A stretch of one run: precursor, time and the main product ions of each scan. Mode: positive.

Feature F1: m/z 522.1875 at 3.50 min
strong (>30%): 399.119
medium (5-30%): 81.070 89.061 95.087 137.134 279.081 295.113 339.103 367.092 368.105 369.114 400.122

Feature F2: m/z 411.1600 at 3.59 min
strong (>30%): 411.161
medium (5-30%): 81.071 85.030 87.045 93.071 101.061 109.066 109.103 123.118 339.056 355.946
weak (<5%): 100.955 202.111 204.109 375.335

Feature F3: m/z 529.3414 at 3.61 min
strong (>30%): 529.338
medium (5-30%): 89.061
weak (<5%): 81.071 83.001 85.029 87.045 117.107 133.087 134.054 177.114 347.317

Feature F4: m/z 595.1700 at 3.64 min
strong (>30%): 85.030 287.055 299.055 367.081 395.077 413.087 431.097
medium (5-30%): 81.071 89.061 127.040 129.056 177.057 288.062 299.024 300.064 311.061 323.059 325.074 329.071 330.072 339.054 339.093 353.070 368.091 385.099 396.087 414.094 432.107 449.117
weak (<5%): 314.078 327.054

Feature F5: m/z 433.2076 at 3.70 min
strong (>30%): 155.070 433.207
medium (5-30%): 83.051 111.044 156.076 173.081 217.111 389.180

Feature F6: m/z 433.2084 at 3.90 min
strong (>30%): 155.070 433.207
medium (5-30%): 83.051 111.044 127.077 129.056 156.076 173.081 177.058 217.111 389.181

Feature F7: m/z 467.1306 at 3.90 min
strong (>30%): 81.071 85.030 93.071 95.087 127.040 333.804

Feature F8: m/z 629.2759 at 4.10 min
strong (>30%): 629.276
medium (5-30%): 89.061 155.072 413.181 439.201
weak (<5%): 81.880 111.045 213.076 224.051 375.134

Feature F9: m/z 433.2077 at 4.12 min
strong (>30%): 155.070 433.208
medium (5-30%): 81.071 83.051 111.046 127.077 156.076 173.081 217.107 389.189
weak (<5%): 87.045 129.056

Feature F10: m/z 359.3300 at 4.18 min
strong (>30%): 160.097 240.232
medium (5-30%): 240.210 241.236 359.333
weak (<5%): 107.087 123.118

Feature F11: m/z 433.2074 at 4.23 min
strong (>30%): 155.070 433.208
medium (5-30%): 83.050 111.044 129.056 156.074 173.083 217.107 389.181
weak (<5%): 127.077

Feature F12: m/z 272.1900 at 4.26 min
strong (>30%): 195.138 255.163
medium (5-30%): 109.103 151.150 159.020 196.141 256.162
weak (<5%): 95.087 137.098 139.077 149.134 167.145

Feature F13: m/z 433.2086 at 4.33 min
strong (>30%): 155.070 433.208
medium (5-30%): 83.050 111.046 156.074 173.081 217.107 227.131 365.284 389.181
weak (<5%): 245.143 399.244

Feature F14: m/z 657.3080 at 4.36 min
strong (>30%): 657.310
medium (5-30%): 413.181 441.213 467.230
weak (<5%): 91.069 141.108 155.072 209.184 439.199 553.799

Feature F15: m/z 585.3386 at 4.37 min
strong (>30%): 216.123 585.338
medium (5-30%): 81.071 84.082 89.061 102.093 115.040 123.117 159.067 202.110 217.129 371.225
weak (<5%): 99.045 242.143 324.220

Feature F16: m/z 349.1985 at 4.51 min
strong (>30%): 349.199
medium (5-30%): 90.978 91.056 95.087 256.267
weak (<5%): 79.056 81.071 85.025 86.061 91.051 93.071 105.071 107.915 286.145

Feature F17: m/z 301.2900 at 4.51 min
strong (>30%): 240.232
medium (5-30%): 87.045 240.210 241.239 301.292
weak (<5%): 95.050 95.087 257.155

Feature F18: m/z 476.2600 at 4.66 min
strong (>30%): 133.065 297.133
medium (5-30%): 134.068 279.123 298.136
weak (<5%): 81.035 151.077

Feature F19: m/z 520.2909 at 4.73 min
strong (>30%): 119.086 129.055 133.065 135.082 149.062 443.206 444.209
medium (5-30%): 81.035 83.050 85.029 93.071 99.045 111.045 120.090 121.103 133.103 135.866 204.067 280.108 391.386

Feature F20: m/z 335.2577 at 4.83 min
strong (>30%): 81.071 93.070 95.086 107.086 109.102 121.101
medium (5-30%): 79.055 82.074 83.087 91.056 96.090 105.071 110.106 117.071 119.087 123.117 131.088 133.101 135.119 136.054 145.103 147.119 149.133 159.117 161.132 163.150 173.135 175.150 243.210 261.221 262.228
weak (<5%): 87.045 97.103 111.082 137.133 187.150

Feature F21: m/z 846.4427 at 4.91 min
strong (>30%): 119.086
medium (5-30%): 107.087 120.089 135.081 281.138 415.211
weak (<5%): 416.215

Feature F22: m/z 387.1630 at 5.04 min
strong (>30%): 172.943 190.953 341.130
medium (5-30%): 93.071 107.087 109.102 154.932 155.070 173.083 323.126 342.141 359.148
weak (<5%): 81.071

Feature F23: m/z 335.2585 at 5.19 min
strong (>30%): 79.055 81.070 93.070 95.086 107.086 109.102 121.101 135.117
medium (5-30%): 82.074 83.087 91.056 95.050 105.070 111.082 119.087 123.082 123.117 131.088 133.101 137.097 145.103 147.117 149.133 159.119 161.135 163.149 173.135 175.150 243.215 261.221 291.199 291.234 294.207 301.221 317.216 319.231

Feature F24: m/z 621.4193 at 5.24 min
strong (>30%): 621.418
weak (<5%): 89.061

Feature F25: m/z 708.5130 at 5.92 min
strong (>30%): 439.203 495.266 496.269 551.328 607.391 663.453
medium (5-30%): 89.060 327.078 383.141 384.144 440.207 497.272 552.332 608.394 664.457
weak (<5%): 133.086 609.399 665.460

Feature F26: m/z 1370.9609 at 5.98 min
strong (>30%): 439.203 495.266 551.328 607.391 663.453 664.457
medium (5-30%): 383.140 440.207 496.269 552.332 608.394 708.511
weak (<5%): 327.078 384.144

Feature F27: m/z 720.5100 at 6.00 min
strong (>30%): 383.139 439.203 495.266 551.330 607.388 663.458
medium (5-30%): 81.071 81.117 83.087 85.077 87.045 89.061 93.071 94.891 95.087 97.102 105.072 107.087 109.102 119.086 121.103 133.103 133.935 135.119 147.119 163.114 311.297 327.081 484.550 496.278 504.415 505.417 551.228 608.402

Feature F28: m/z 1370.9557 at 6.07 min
strong (>30%): 439.203 495.266 551.328 607.391 663.453 664.457
medium (5-30%): 383.141 440.207 496.269 552.333 608.395 708.512

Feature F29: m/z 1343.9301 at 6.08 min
strong (>30%): 439.203 495.266 496.269 551.329 607.392 608.394 663.453 664.457
medium (5-30%): 383.140 384.152 440.208 497.282 552.332 609.412 665.461
weak (<5%): 327.084 495.199

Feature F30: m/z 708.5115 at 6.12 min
strong (>30%): 439.203 495.266 496.269 551.329 607.391 663.453
medium (5-30%): 327.078 383.141 384.143 440.206 497.273 552.332 608.395 664.457 665.459
weak (<5%): 609.398

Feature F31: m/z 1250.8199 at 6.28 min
strong (>30%): 251.047 307.109 363.172 419.235
medium (5-30%): 95.087 252.052 308.116 335.263 364.176 420.236 475.299 476.307
weak (<5%): 81.071 93.071 121.103 595.472 700.990 797.537

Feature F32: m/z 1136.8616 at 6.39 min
strong (>30%): 115.113 117.093 173.154
medium (5-30%): 101.097 115.077 174.158 231.199 447.355
weak (<5%): 159.140 175.135 448.357

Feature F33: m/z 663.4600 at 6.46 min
strong (>30%): 439.203 495.267 551.328 552.332 607.391
medium (5-30%): 81.071 95.087 109.102 119.087 195.101 251.129 289.103 327.083 345.168 383.148 440.212 496.269 507.365 508.378 563.392 564.405 591.368 608.393 647.426
weak (<5%): 133.102 384.149 447.354 578.350

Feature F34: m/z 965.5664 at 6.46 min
strong (>30%): 267.113 279.112 295.108 327.098 687.263 688.267
medium (5-30%): 239.121 251.122 252.126 267.085 268.117 280.122 282.141 283.145 296.111 299.108 300.113 328.106 345.108 355.096 360.138 373.109 387.125 637.225 638.245 709.347
weak (<5%): 269.130 361.143 689.278

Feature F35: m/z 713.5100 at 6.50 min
strong (>30%): 713.516
medium (5-30%): 262.253
weak (<5%): 79.056 81.071 83.087 93.071 95.086 97.102 107.087 109.103 121.103 133.103 135.118 147.118 250.256 262.227 263.260 280.267 351.220 513.348 516.477 534.495 599.511 600.515

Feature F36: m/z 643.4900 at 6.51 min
strong (>30%): 365.193 367.209 401.230 643.490
medium (5-30%): 81.071 95.086 97.102 107.087 109.103 121.103 133.102 221.117 277.220 313.274 315.198 333.203 366.198 389.237 402.232 625.493 626.495
weak (<5%): 83.087 93.071 314.280

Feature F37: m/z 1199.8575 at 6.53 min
strong (>30%): 1199.855
medium (5-30%): 241.977
weak (<5%): 167.894 179.816 293.020 303.237 525.591 629.468

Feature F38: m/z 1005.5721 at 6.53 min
strong (>30%): 937.585 938.589
medium (5-30%): 659.373 681.345 682.362 939.609
weak (<5%): 775.549

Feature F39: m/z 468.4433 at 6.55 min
strong (>30%): 311.294 368.352 468.441
medium (5-30%): 81.071 85.066 102.092 109.103 123.119 312.298 328.321 369.356
weak (<5%): 84.082 85.102 95.087

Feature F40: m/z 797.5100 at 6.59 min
strong (>30%): 262.253 519.293 797.516
medium (5-30%): 81.071 85.030 87.045 95.087 107.087 109.103 121.103 520.295 521.315 600.582
weak (<5%): 79.055 83.087 91.040 91.055 93.071 97.030 101.024 117.093 119.087 123.118 127.040 133.103 135.119 149.134 227.204 263.259 280.266 335.262 618.588 731.472

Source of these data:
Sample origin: Zea mays
Instrument: Q-Exactive
Method: Q-Exactive LC-MS/MS
Health: infected
Data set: 3D-Maize I
Tags: Maize, Metabolomics, LC-MS/MS
